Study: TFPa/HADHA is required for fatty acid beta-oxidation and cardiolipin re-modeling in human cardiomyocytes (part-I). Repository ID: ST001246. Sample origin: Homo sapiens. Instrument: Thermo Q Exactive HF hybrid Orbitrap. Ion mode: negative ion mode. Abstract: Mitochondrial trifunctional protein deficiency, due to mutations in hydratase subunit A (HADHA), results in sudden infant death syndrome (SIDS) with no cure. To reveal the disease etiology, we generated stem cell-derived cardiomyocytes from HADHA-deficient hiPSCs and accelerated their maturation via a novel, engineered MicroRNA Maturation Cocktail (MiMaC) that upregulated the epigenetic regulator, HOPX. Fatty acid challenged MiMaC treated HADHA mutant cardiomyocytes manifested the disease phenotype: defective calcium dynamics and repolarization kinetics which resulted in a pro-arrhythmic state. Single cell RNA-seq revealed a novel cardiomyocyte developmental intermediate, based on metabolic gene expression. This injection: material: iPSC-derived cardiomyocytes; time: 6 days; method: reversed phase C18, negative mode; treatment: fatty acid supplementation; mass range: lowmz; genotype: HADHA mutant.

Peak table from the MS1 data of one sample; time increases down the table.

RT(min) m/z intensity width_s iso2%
0.40 183.0668 1.3e5 2 -
0.40 118.0399 7.5e5 3 -
0.40 106.0398 7.2e5 14 -
0.40 205.0518 6.0e5 3 -
0.40 151.0250 5.6e5 2 -
0.40 120.0555 5.5e5 20 -
0.40 131.0337 4.7e5 2 -
0.40 173.0811 4.0e5 3 -
0.40 149.0445 3.3e5 3 -
0.40 146.0448 3.2e5 5 -
0.40 125.0233 2.4e5 1 -
0.41 151.0603 1.0e6 2 -
0.41 328.1070 9.6e5 2 -
0.41 358.1512 6.1e5 2 -
0.41 344.1352 5.0e5 2 -
0.41 118.0497 4.8e5 3 -
0.41 138.0549 4.5e5 3 -
0.41 211.0820 4.1e5 3 -
0.41 505.3751 4.0e5 1 -
0.41 463.3279 3.6e5 1 -
0.42 232.9750 8.8e5 3 -
0.42 234.9754 8.1e5 1 -
0.42 619.0196 7.1e5 1 -
0.42 485.0032 6.2e5 2 -
0.42 388.9845 5.9e5 3 -
0.42 134.0460 5.4e5 3 -
0.42 250.0696 4.9e5 1 -
0.42 470.9875 3.5e5 2 -
0.42 552.9911 2.9e5 1 -
0.42 567.0061 2.9e5 1 -
0.42 139.0004 2.2e5 2 -
0.42 141.4777 1.3e5 3 -
0.42 131.0452 1.3e5 4 -
0.42 132.0192 5.6e5 15 -
0.42 306.9814 5.4e5 3 -
0.42 158.9380 4.1e5 4 -
0.42 143.0755 2.0e5 2 -
0.43 242.1759 4.3e5 3 -
0.43 263.0126 3.7e5 2 -
0.43 345.0155 2.8e5 2 -
